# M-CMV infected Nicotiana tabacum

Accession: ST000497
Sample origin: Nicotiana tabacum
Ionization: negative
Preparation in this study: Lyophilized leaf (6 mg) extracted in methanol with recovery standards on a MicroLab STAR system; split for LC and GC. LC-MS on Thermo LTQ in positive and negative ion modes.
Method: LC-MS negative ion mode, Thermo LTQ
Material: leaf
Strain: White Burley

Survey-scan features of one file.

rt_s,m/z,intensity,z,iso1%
273,350.2,1.1e3,-,-
273,272.3,1.0e3,-,-
273,386.9,8.0e2,-,-
273,411.2,7.1e2,-,-
273,358.5,7.0e2,-,-
273,518.5,6.7e2,-,-
273,455.3,6.6e2,-,-
273,373.7,6.5e2,-,-
273,307.2,2.1e3,-,-
273,277.2,1.6e3,-,-
273,323.0,1.4e3,-,-
273,372.2,1.3e3,-,-
273,361.2,1.1e3,-,-
273,374.0,8.6e2,-,-
273,278.4,7.9e2,-,-
273,417.7,7.5e2,-,-
274,349.2,1.1e3,-,-
274,351.0,1.0e3,-,-
274,552.2,7.9e2,-,-
274,537.2,1.3e3,-,-
274,447.0,9.5e2,-,-
274,405.0,9.3e2,-,-
274,484.9,8.1e2,-,-
274,753.6,7.6e2,-,-
274,674.7,7.2e2,-,-
274,545.2,6.5e2,-,-
274,448.9,6.4e2,-,-
274,649.6,6.4e2,-,-
275,81.0,2.3e3,-,-
275,348.9,1.2e3,-,-
275,451.2,9.2e2,-,-
275,317.7,8.7e2,-,-
275,513.0,7.0e2,-,-
275,646.7,6.8e2,-,-
275,521.0,1.2e3,-,-
275,478.8,1.1e3,-,-
275,546.5,8.8e2,-,-
275,305.0,7.7e2,-,-
275,606.8,6.9e2,-,-
275,497.0,6.8e2,-,-
275,515.2,6.6e2,-,-
275,559.4,6.5e2,-,-
276,106.2,3.3e3,-,-
276,96.1,2.0e3,-,-
276,385.2,1.8e3,-,-
276,636.4,1.0e3,-,-
276,258.9,9.0e2,-,-
276,414.6,8.0e2,-,-
276,564.4,7.9e2,-,-
276,403.3,7.4e2,-,-
276,657.9,6.9e2,-,-
276,778.5,6.5e2,-,-
276,307.2,2.9e3,-,-
276,383.2,1.1e3,-,-
276,406.8,1.1e3,-,-
276,363.4,8.1e2,-,-
276,368.1,7.9e2,-,-
276,728.6,7.7e2,-,-
276,604.6,7.4e2,-,-
276,395.1,7.0e2,-,-
276,410.0,6.6e2,-,-
276,690.9,6.5e2,-,-
277,539.4,2.5e3,-,-
277,663.4,8.7e2,-,-
277,560.8,7.9e2,-,-
277,629.2,6.6e2,-,-
277,725.4,6.4e2,-,-
277,583.2,1.6e3,-,-
277,264.7,1.2e3,-,-
277,409.1,1.1e3,-,-
277,525.3,9.0e2,-,-
277,561.5,7.0e2,-,-
278,433.2,4.3e3,1,27
278,343.3,1.6e3,-,-
278,658.6,7.3e2,-,-
278,807.3,6.9e2,-,-
278,530.9,6.8e2,-,-
278,579.4,1.8e3,1,38
278,584.0,1.2e3,-,-
278,313.0,9.8e2,-,-
278,468.8,8.1e2,-,-
278,686.7,6.8e2,-,-
279,578.5,2.1e3,-,-
279,289.1,1.4e3,-,-
279,440.7,1.1e3,-,-
279,519.4,1.1e3,-,-
279,487.1,9.8e2,-,-
279,577.4,9.6e2,-,-
279,361.5,7.0e2,-,-
279,315.0,1.1e3,-,-
279,247.0,1.0e3,-,-
279,562.5,9.5e2,-,-
279,286.8,9.4e2,-,-
279,704.9,8.7e2,-,-
279,384.1,7.5e2,-,-
279,362.6,7.1e2,-,-
279,367.2,6.9e2,-,-
280,323.3,1.9e3,-,-
280,489.1,1.0e3,-,-
280,567.0,8.2e2,-,-
280,364.9,8.1e2,-,-
280,380.5,7.4e2,-,-
280,526.4,7.4e2,-,-
280,320.8,6.8e2,-,-
280,607.1,6.9e2,-,-
280,548.6,6.8e2,-,-
280,396.0,6.6e2,-,-
281,174.2,5.7e3,-,-
281,575.4,1.1e3,-,-
281,543.4,8.0e2,-,-
281,605.2,7.0e2,-,-
281,404.3,6.6e2,-,-
281,555.4,2.8e3,1,46
281,126.1,2.2e3,-,-
281,308.5,2.0e3,-,-
281,370.8,1.3e3,-,-
281,350.9,1.2e3,-,-
281,563.4,1.1e3,-,-
281,484.9,9.2e2,-,-
281,703.9,7.2e2,-,-
281,600.8,6.5e2,-,-
281,408.1,6.5e2,-,-
282,699.1,3.0e3,-,-
282,683.5,1.8e3,-,-
282,698.5,1.2e3,-,-
282,368.4,1.1e3,-,-
282,597.5,1.1e3,-,-
282,286.5,9.5e2,-,-
282,541.1,8.3e2,-,-
282,664.8,8.2e2,-,-
282,517.5,7.9e2,-,-
282,807.9,6.8e2,-,-
282,711.8,6.7e2,-,-
282,239.0,2.1e3,-,-
282,517.0,1.1e3,-,-
282,459.0,1.0e3,-,-
282,340.7,9.3e2,-,-
282,339.3,7.7e2,-,-
282,378.3,7.5e2,-,-
282,582.6,7.2e2,-,-
282,453.3,4.4e3,1,41
282,209.1,3.9e3,-,-
282,357.1,1.9e3,-,-
282,459.4,1.3e3,-,-
282,337.2,1.2e3,-,-
283,645.1,1.3e3,-,-
283,321.2,8.7e2,-,-
283,499.4,8.1e2,-,-
283,507.1,7.8e2,-,-
283,418.9,7.7e2,-,-
283,598.6,7.6e2,-,-
283,510.7,6.6e2,-,-
283,599.5,1.2e3,-,-
283,684.6,8.5e2,-,-
283,634.9,6.8e2,-,-
284,715.8,2.5e3,-,-
284,537.0,1.7e3,-,-
284,220.4,1.2e3,-,-
284,312.8,1.0e3,-,-
284,320.7,8.4e2,-,-
284,446.8,8.3e2,-,-
284,696.9,8.1e2,-,-
284,386.4,6.6e2,-,-
284,568.8,3.0e3,-,-
284,250.3,1.8e3,-,-
284,212.2,1.2e3,-,-
284,258.5,1.0e3,-,-
284,282.2,1.0e3,-,-
284,490.8,9.9e2,-,-
284,501.3,9.8e2,-,-
284,484.3,8.5e2,-,-
284,439.9,7.6e2,-,-
284,301.0,6.6e2,-,-
284,462.5,6.4e2,-,-
285,111.1,3.2e3,-,-
285,523.4,1.5e3,-,-
285,413.0,8.9e2,-,-
285,262.2,8.4e2,-,-
285,591.1,8.3e2,-,-
285,571.6,6.5e2,-,-
285,270.3,2.6e3,-,-
285,589.2,1.4e3,-,-
285,586.0,1.0e3,-,-
285,602.2,7.4e2,-,-
285,512.9,6.5e2,-,-
286,569.2,2.9e3,-,-
286,330.3,1.3e3,-,-
286,501.9,1.2e3,-,-
286,631.0,1.2e3,-,-
286,472.7,1.2e3,-,-
286,631.9,1.1e3,-,-
286,261.2,1.1e3,-,-
286,611.1,9.9e2,-,-
286,737.1,9.1e2,-,-
286,653.4,8.2e2,1,60
286,818.7,8.2e2,-,-
286,505.5,8.2e2,-,-
286,672.2,7.9e2,-,-
286,681.1,7.1e2,-,-
286,745.2,6.7e2,-,-
286,356.3,1.7e3,-,-
286,610.3,1.0e3,1,54
286,604.7,1.0e3,-,-
286,388.9,9.2e2,-,-
286,861.8,9.1e2,-,-
286,224.2,9.0e2,-,-
286,464.5,7.0e2,-,-
286,724.7,6.5e2,-,-
286,612.1,6.4e2,-,-
287,715.3,3.9e3,-,-
287,426.8,1.2e3,-,-
287,820.6,9.3e2,-,-
287,449.2,8.5e2,-,-
287,652.4,8.4e2,-,-
287,408.9,7.1e2,-,-
287,565.4,7.1e2,-,-
287,400.2,6.9e2,-,-
287,473.3,6.6e2,-,-
287,543.0,6.5e2,-,-
287,327.2,4.3e3,-,-
287,263.2,1.3e3,-,-
287,296.3,1.0e3,-,-
287,479.2,8.4e2,-,-
287,340.2,7.9e2,-,-
287,393.8,7.0e2,-,-
287,651.2,7.0e2,-,-
287,588.6,6.7e2,-,-
287,750.6,6.7e2,-,-
288,82.1,1.4e3,-,-
288,561.4,1.0e3,-,-
288,655.5,9.4e2,-,-
288,460.9,9.0e2,-,-
288,667.3,7.7e2,-,-
288,739.5,7.2e2,-,-
288,423.3,3.4e3,-,-
288,667.6,7.3e2,-,-
289,250.9,4.3e3,1,9
289,673.2,1.1e3,1,64
289,300.5,9.4e2,-,-
289,322.7,9.4e2,-,-
289,385.0,9.2e2,-,-
289,568.2,9.1e2,-,-
289,604.2,8.9e2,-,-
289,520.6,7.5e2,-,-
289,618.7,7.1e2,-,-
289,547.9,6.8e2,-,-
289,791.0,1.1e3,-,-
289,723.0,7.6e2,-,-
289,615.2,6.9e2,-,-
289,314.1,6.4e2,-,-
290,575.2,1.8e3,1,52
290,371.2,1.3e3,-,-
290,508.4,1.2e3,-,-
290,364.8,1.1e3,-,-
290,441.1,8.7e2,-,-
290,819.5,7.4e2,-,-
290,711.6,7.3e2,-,-
290,383.3,1.3e3,-,-
290,456.6,1.2e3,-,-
290,469.2,6.8e2,-,-
290,668.3,6.6e2,-,-
291,649.5,8.3e2,-,-
291,384.3,7.8e2,-,-
291,519.5,7.8e2,-,-
291,500.6,7.8e2,-,-
291,641.7,7.6e2,-,-
291,491.3,7.2e2,-,-
291,457.6,6.5e2,-,-
291,266.2,1.1e3,-,-
291,524.6,8.7e2,-,-
291,596.7,8.3e2,-,-
291,647.4,8.0e2,-,-
291,563.6,7.3e2,-,-
291,620.6,7.2e2,-,-
291,571.0,6.8e2,-,-
291,373.9,6.6e2,-,-
291,559.3,6.4e2,-,-
292,825.5,2.3e3,-,-
292,381.1,2.1e3,-,-
292,501.4,1.2e3,-,-
292,280.4,9.4e2,-,-
292,454.6,9.3e2,-,-
292,683.6,8.9e2,-,-
292,411.2,6.8e2,-,-
292,586.0,6.8e2,-,-
292,196.1,6.7e2,-,-
292,753.4,6.7e2,-,-
292,484.7,1.1e3,-,-
292,645.0,1.0e3,-,-
292,357.8,9.6e2,-,-
292,517.3,9.3e2,1,52
292,502.3,8.0e2,-,-
293,521.4,5.1e3,1,22
293,543.3,1.3e3,-,-
293,681.2,1.0e3,-,-
293,519.1,1.0e3,-,-
293,627.1,9.2e2,-,-
293,685.1,8.0e2,-,-
293,789.7,6.5e2,-,-
293,505.4,3.3e3,1,41
293,489.2,2.9e3,1,25
293,588.9,2.6e3,-,-
293,619.3,2.2e3,-,-
293,671.7,7.1e2,-,-
293,587.3,7.0e2,-,-
294,790.4,8.4e2,-,-
294,605.1,7.6e2,-,-
294,672.7,7.4e2,-,-
294,603.2,7.1e2,-,-
294,804.3,7.1e2,-,-
294,622.5,6.8e2,-,-
294,325.2,5.0e3,1,26
294,975.0,2.0e3,-,-
294,386.8,1.1e3,-,-
294,415.0,9.3e2,-,-
294,286.7,8.9e2,-,-
294,805.4,6.9e2,-,-
295,381.1,2.9e3,-,-
295,380.0,2.6e3,-,-
295,499.3,2.1e3,1,40
295,96.1,2.0e3,-,-
295,382.1,2.0e3,-,-
295,697.1,1.6e3,1,43
295,355.3,1.2e3,-,-
295,646.5,7.9e2,-,-
295,872.7,6.6e2,-,-
295,397.2,1.8e3,-,-
295,315.1,1.6e3,-,-
295,608.4,8.4e2,-,-
295,547.0,7.6e2,-,-
295,705.2,7.6e2,-,-
295,440.7,3.0e3,1,32
295,272.8,1.8e3,-,-
295,418.7,1.4e3,-,-
295,669.6,1.0e3,-,-
295,703.6,8.7e2,-,-
295,450.4,7.2e2,-,-
295,665.4,7.1e2,-,-
295,439.7,7.0e2,-,-
295,639.6,6.7e2,-,-
296,307.3,4.1e3,-,-
296,503.4,3.2e3,1,24
296,801.4,1.3e3,-,-
296,759.5,1.2e3,-,-
296,392.9,9.5e2,-,-
296,544.7,8.6e2,-,-
296,791.5,7.1e2,-,-
296,566.6,1.1e3,-,-
296,518.7,9.3e2,-,-
296,323.1,8.7e2,-,-
296,661.5,7.7e2,-,-
296,478.7,7.6e2,-,-
296,492.1,6.9e2,-,-
296,907.8,6.8e2,-,-
297,388.9,1.1e3,-,-
297,385.2,8.8e2,-,-
297,623.7,7.8e2,-,-
297,584.9,7.7e2,-,-
297,428.9,7.7e2,-,-
297,371.9,7.2e2,-,-
297,824.9,6.7e2,-,-
297,263.2,3.1e3,-,-
297,334.6,2.8e3,-,-
297,264.5,2.2e3,-,-
297,411.2,2.0e3,-,-
297,936.9,1.5e3,-,-
297,715.3,1.5e3,1,51
297,943.4,1.4e3,1,86
297,348.4,1.3e3,-,-
297,387.4,1.1e3,-,-
297,498.5,8.7e2,-,-
297,499.7,8.5e2,-,-
297,732.4,7.6e2,-,-
297,520.1,6.5e2,-,-
298,437.4,2.7e3,-,-
298,668.5,1.9e3,-,-
298,938.7,1.7e3,-,-
298,775.6,1.5e3,-,-
298,581.3,1.2e3,-,-
298,542.7,9.1e2,-,-
298,721.7,9.0e2,-,-
298,454.6,8.2e2,-,-
298,569.4,3.8e3,1,33
298,707.3,1.4e3,-,-
298,671.4,7.8e2,-,-
298,656.9,7.5e2,-,-
298,692.7,7.5e2,-,-
298,82.1,6.9e2,-,-
298,368.4,6.6e2,-,-
299,357.6,1.2e3,-,-
299,482.8,7.6e2,-,-
299,394.8,7.5e2,-,-
299,376.0,6.7e2,-,-
299,968.8,2.5e3,-,-
299,370.7,1.2e3,-,-
299,314.3,1.1e3,-,-
299,391.1,8.6e2,-,-
299,709.4,8.6e2,-,-
299,459.5,8.4e2,-,-
299,925.9,8.4e2,-,-
